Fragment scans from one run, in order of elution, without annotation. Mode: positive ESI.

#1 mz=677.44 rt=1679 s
149.0234:20 173.0597:18 177.1123:17 227.2005:174 228.2039:164 229.2067:83 230.2092:24 247.2055:18 291.2320:18 677.4446:999

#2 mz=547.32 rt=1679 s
117.0914:47 125.0000:203 133.0860:140 169.0259:104 227.2002:90 247.2057:40 545.3660:999

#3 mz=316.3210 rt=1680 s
57.0707:106 70.0660:43 71.0863:88 85.1018:59 88.0763:190 106.0867:474 107.0899:20 298.3105:37 316.3209:999

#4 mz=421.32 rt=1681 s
89.0603:999 127.1120:51 133.0861:398 149.0234:72 177.1121:58 227.2004:256 228.2042:50

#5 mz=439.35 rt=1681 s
117.0911:63 133.0860:999 134.0892:51 141.1639:69 177.1122:206 185.1901:54 195.1226:40 227.2005:242 228.2033:44 283.1746:60

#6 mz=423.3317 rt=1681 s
57.0707:246 71.0863:271 73.0655:50 85.1018:267 89.0603:999 133.0861:181 149.0236:45 227.2003:142

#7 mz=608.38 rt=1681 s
133.0860:739 149.0234:350 157.0860:373 157.1225:327 169.0260:999 175.1330:659 227.1997:308 239.0945:329 285.0089:462 355.0704:588

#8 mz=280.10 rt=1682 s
118.9428:227 136.9532:145 149.0233:873 150.0267:92 160.9895:482 179.0001:999 180.0025:70

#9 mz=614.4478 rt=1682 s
59.0500:46 87.0446:48 89.0603:145 133.0861:46 227.2004:999 228.2037:267

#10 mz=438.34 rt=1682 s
99.1174:43 117.0913:65 133.0860:999 141.1637:67 177.1121:246 185.1900:61 227.2004:543 228.2038:130 229.2167:50 283.1749:55

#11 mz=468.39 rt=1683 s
103.0757:72 133.0860:350 177.1120:63 213.1849:57 227.2004:999 228.2038:297

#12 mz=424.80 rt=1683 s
89.0603:999 90.0636:59 133.0859:372 149.0233:97 177.1123:52 213.1848:110 227.2005:239 228.2038:51

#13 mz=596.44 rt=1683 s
171.1378:302 227.2003:999 228.2036:111

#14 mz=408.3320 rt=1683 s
57.0707:43 71.0863:43 89.0603:42 149.0233:121 227.2004:999 228.2038:173

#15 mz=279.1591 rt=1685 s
57.0707:138 118.9429:315 136.9532:185 149.0234:999 150.0267:91 160.9895:278 179.0001:547

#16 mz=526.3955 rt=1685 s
89.0603:110 227.2004:999 228.2038:211

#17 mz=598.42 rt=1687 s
133.0860:42 171.1379:243 175.1328:65 227.2004:999 228.2037:185

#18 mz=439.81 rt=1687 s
133.0860:773 134.0891:55 141.1637:51 177.1120:158 227.2004:999 228.2038:170 283.1749:42

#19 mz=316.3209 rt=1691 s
57.0707:70 70.0659:46 71.0863:63 85.1017:47 88.0763:161 106.0867:355 107.0904:16 298.3099:46 316.3207:999

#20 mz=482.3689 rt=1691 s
89.0603:148 133.0859:40 184.0733:42 227.2003:999 228.2038:210

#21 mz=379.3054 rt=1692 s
57.0707:229 71.0863:273 73.0655:62 85.1018:260 89.0603:999 133.0860:179 227.2004:56

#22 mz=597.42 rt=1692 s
171.1378:267 175.1326:48 227.2003:999 228.2038:157

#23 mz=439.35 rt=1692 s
133.0860:317 177.1120:67 227.2004:999 228.2037:194

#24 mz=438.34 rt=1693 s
133.0860:191 177.1122:43 227.2004:999 228.2038:195

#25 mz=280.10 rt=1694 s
118.9428:51 149.0233:999 150.0265:103 160.9894:106 179.0000:195

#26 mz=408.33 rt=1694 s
89.0603:73 133.0861:41 149.0233:103 227.2005:999 228.2039:162

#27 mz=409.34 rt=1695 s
89.0603:101 133.0860:49 149.0233:94 227.2005:999 228.2038:175

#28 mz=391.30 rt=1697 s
149.0234:999 150.0267:104 167.0340:60 227.2006:319 228.2039:54

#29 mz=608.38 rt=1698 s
133.0860:847 149.0237:326 157.0860:299 169.0260:999 175.1329:517 213.0525:293 239.0946:417 285.0098:484 299.0612:356 355.0697:581

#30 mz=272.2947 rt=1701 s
57.0708:505 58.0660:194 62.0609:630 71.0863:432 85.1018:293 90.0556:320 95.0861:145 191.0855:242 244.2635:218 272.2946:999

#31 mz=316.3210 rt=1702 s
57.0707:77 70.0659:42 71.0863:55 85.1019:37 88.0763:137 102.0919:20 106.0867:313 187.1119:13 298.3099:54 316.3207:999

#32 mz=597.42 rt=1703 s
171.1379:179 227.2003:999 228.2038:169

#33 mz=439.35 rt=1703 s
133.0860:128 227.2005:999 228.2038:188

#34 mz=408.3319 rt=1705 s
57.0707:40 71.0863:40 89.0603:46 149.0234:110 227.2005:999 228.2040:162

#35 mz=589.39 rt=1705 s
125.0002:52 133.0861:74 157.0861:69 157.1220:38 175.1328:50 227.2005:163 228.2042:173 229.2068:103 230.2088:35 589.3922:999

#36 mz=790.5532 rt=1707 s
89.0603:250 133.0860:80 227.2005:999 228.2038:166

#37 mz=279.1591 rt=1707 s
57.0708:184 118.9429:133 136.9533:65 149.0234:999 150.0267:93 160.9896:116 179.0002:210

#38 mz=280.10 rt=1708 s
118.9429:64 149.0234:999 150.0266:102 160.9895:140 179.0001:266

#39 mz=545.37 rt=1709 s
113.0600:79 125.0000:62 133.0860:80 169.0260:33 227.2004:130 228.2039:102 229.2065:62 230.2092:29 247.2054:24 545.3660:999

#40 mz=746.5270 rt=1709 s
89.0603:220 133.0860:60 227.2004:999 228.2038:179

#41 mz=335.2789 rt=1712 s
57.0708:246 71.0863:280 85.1018:259 89.0603:999 90.0635:45 133.0861:140

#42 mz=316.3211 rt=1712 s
57.0708:66 70.0659:44 71.0863:60 85.1018:40 88.0763:166 106.0867:392 107.0902:18 298.3107:43 316.3208:999

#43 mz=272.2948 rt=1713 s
57.0707:556 58.0660:160 62.0609:662 69.0707:81 71.0863:492 85.1018:311 90.0556:244 95.0861:98 244.2634:190 272.2945:999

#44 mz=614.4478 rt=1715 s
59.0499:41 89.0603:146 133.0859:48 227.2005:999 228.2038:237

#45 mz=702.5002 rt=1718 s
89.0603:198 133.0861:59 227.2005:999 228.2039:175

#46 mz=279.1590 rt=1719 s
57.0707:119 118.9428:131 136.9532:70 149.0233:999 150.0266:95 160.9895:118 179.0000:201

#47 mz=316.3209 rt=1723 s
57.0707:88 70.0659:58 71.0863:81 85.1018:53 88.0763:219 106.0867:550 298.3094:29 316.3207:999

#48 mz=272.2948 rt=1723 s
57.0707:465 58.0659:154 62.0608:632 69.0707:85 71.0863:444 83.0860:76 85.1018:264 90.0555:268 244.2633:159 272.2944:999

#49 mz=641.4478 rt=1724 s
89.0603:178 133.0860:48 227.2004:999 228.2038:167

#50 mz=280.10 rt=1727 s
118.9428:75 149.0233:999 150.0266:102 160.9894:161 179.0000:316

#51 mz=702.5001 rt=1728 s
89.0603:202 133.0860:60 227.2005:999 228.2040:203

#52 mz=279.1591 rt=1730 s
57.0707:111 118.9429:183 136.9533:88 149.0234:999 150.0266:91 160.9895:152 179.0002:284

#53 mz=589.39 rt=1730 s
125.0000:27 133.0861:62 157.0860:83 175.1329:22 227.2005:164 228.2039:150 229.2066:96 230.2093:34 291.2318:24 589.3922:999

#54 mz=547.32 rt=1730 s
125.0000:124 133.0859:113 169.0260:65 227.2003:45 545.3658:999

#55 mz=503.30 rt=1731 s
113.0600:44 125.0000:250 130.1589:42 133.0860:115 169.0261:123 501.3394:999

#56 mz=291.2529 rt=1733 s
57.0708:286 71.0863:316 85.1018:305 89.0603:999 90.0635:52 133.0859:54 151.0963:44

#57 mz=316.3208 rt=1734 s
57.0708:75 70.0659:55 71.0863:69 85.1018:42 88.0763:194 106.0867:477 298.3104:36 316.3208:999

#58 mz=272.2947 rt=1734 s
57.0708:510 58.0660:201 62.0609:623 69.0707:115 71.0863:475 85.1018:271 90.0556:388 95.0861:116 244.2635:209 272.2945:999

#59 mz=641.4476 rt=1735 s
89.0603:163 227.2005:999 228.2040:155

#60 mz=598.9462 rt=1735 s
89.0603:114 133.0859:51 227.2004:999 228.2038:187

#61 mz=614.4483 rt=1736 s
89.0603:143 133.0861:45 227.2005:999 228.2039:205

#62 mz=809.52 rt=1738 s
173.0592:20 177.1119:15 227.2004:252 228.2037:232 229.2064:89 230.2094:19 247.2054:43 291.2317:41 809.5226:999

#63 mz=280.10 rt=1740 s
118.9428:186 136.9532:113 149.0233:999 150.0266:104 160.9894:408 179.0000:813 180.0024:54

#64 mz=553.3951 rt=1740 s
89.0603:128 171.1378:110 227.2004:999 228.2037:160

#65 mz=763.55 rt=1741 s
227.2005:999 228.2038:587 229.2067:78

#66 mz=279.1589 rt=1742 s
57.0707:165 118.9429:375 136.9532:218 149.0233:999 150.0267:92 160.9895:319 179.0001:618

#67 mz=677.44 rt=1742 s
177.1123:8 227.2005:115 228.2039:109 229.2066:55 230.2090:17 247.2053:14 291.2307:15 307.2630:8 373.1834:8 677.4445:999

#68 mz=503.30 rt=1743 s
113.0602:42 125.0000:257 130.1591:41 133.0861:132 169.0260:123 501.3397:999

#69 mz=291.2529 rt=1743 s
57.0707:350 71.0863:360 85.1018:323 89.0603:999 133.0862:58

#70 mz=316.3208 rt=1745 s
57.0707:66 70.0659:35 71.0864:44 85.1020:29 88.0763:142 106.0867:269 227.2014:17 296.2943:28 298.3101:60 316.3209:999

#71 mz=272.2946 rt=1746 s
57.0708:537 58.0660:241 62.0608:660 69.0707:115 71.0863:517 85.1018:316 90.0556:477 95.0861:115 244.2634:218 272.2945:999

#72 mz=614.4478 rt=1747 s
89.0603:144 133.0862:44 227.2005:999 228.2039:180

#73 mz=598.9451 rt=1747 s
89.0603:106 133.0860:44 227.2003:999 228.2038:190

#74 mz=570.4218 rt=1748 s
89.0603:104 227.2004:999 228.2038:180

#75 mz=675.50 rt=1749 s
227.2005:999 228.2039:677 229.2067:84

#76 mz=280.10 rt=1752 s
118.9429:221 136.9532:141 149.0234:921 150.0266:95 160.9895:495 177.0049:41 179.0001:999 180.0025:74

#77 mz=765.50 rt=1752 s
177.1120:15 227.2004:278 228.2038:236 229.2065:111 230.2095:21 247.2054:71 291.2313:58 765.4965:999

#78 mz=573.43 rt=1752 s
227.2004:999 228.2038:977 229.2063:122

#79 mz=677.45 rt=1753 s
175.1328:13 177.1122:9 227.2005:131 228.2039:119 229.2069:65 230.2090:24 247.2055:17 291.2328:17 373.1807:12 677.4445:999

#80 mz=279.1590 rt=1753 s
57.0707:175 90.9483:42 118.9429:434 136.9532:277 149.0234:999 150.0267:103 160.9895:375 179.0001:746 180.0027:50

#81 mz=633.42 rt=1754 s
133.0860:45 177.1125:9 227.2004:141 228.2038:144 229.2065:77 230.2094:28 247.2055:19 291.2317:20 307.2632:9 633.4180:999

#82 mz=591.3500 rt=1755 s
124.9999:55 133.0860:74 157.0859:86 285.0096:95 355.0690:46 589.3922:999 591.3527:226

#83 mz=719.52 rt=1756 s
227.2004:999 228.2038:621 229.2063:77

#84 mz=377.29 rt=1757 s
87.0447:50 89.0603:77 129.0184:137 185.0809:131 227.2005:999 228.2038:158

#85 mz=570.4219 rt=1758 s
89.0604:113 227.2006:999 228.2040:171

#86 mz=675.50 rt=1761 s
227.2005:999 228.2038:700 229.2071:68

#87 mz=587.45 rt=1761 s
227.2004:999 228.2038:762 229.2066:111

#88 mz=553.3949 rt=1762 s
89.0603:118 227.2004:999 228.2039:172

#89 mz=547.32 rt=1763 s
125.0001:106 133.0860:105 169.0261:65 545.3666:999

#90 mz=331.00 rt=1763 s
74.0607:40 98.9847:999 122.0814:133 174.9922:56 176.9891:48 223.0635:56 227.2004:102 284.2946:73

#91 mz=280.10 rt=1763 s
118.9428:206 136.9532:134 149.0233:871 150.0266:84 160.9895:475 179.0001:999 180.0023:68

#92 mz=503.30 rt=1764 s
125.0001:208 133.0861:116 169.0261:99 227.2003:46 501.3397:999

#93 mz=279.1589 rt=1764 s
57.0707:177 90.9483:51 118.9429:526 136.9532:326 149.0233:999 150.0267:101 160.9895:462 179.0001:894 180.0025:54

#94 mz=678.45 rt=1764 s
157.1222:40 175.1328:57 227.2005:111 228.2036:114 229.2064:50 247.2057:66 291.2313:61 495.2668:46 551.3276:21 678.4471:999

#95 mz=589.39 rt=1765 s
124.9999:21 133.0860:59 157.0861:60 227.2004:131 228.2038:150 229.2066:85 230.2094:31 247.2062:17 291.2318:27 589.3922:999

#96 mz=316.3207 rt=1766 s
57.0707:67 70.0659:33 71.0863:53 85.1017:31 88.0763:122 100.0762:23 106.0867:213 116.0707:24 298.3100:61 316.3208:999

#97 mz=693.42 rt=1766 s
149.0233:117 157.0858:68 157.1223:124 175.1328:283 227.2002:53 233.1747:106 251.1844:14 309.2271:13 691.4241:52 693.4177:999

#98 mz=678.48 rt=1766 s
157.1221:500 175.1328:965 227.2005:999 228.2038:935 229.2065:582 247.2056:698 291.2311:598 495.2648:563

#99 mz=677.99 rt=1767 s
157.1221:87 175.1329:141 227.2005:999 228.2038:982 229.2064:600 230.2091:212 247.2054:151 291.2324:161

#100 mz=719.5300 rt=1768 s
227.2003:999 228.2037:599 229.2063:85

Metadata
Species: Theonella swinhoei
Instrument: Q Exactive
Preparation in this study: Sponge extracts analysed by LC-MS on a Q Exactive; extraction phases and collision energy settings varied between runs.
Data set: Theonella swinhoei (white chemotype)
Repository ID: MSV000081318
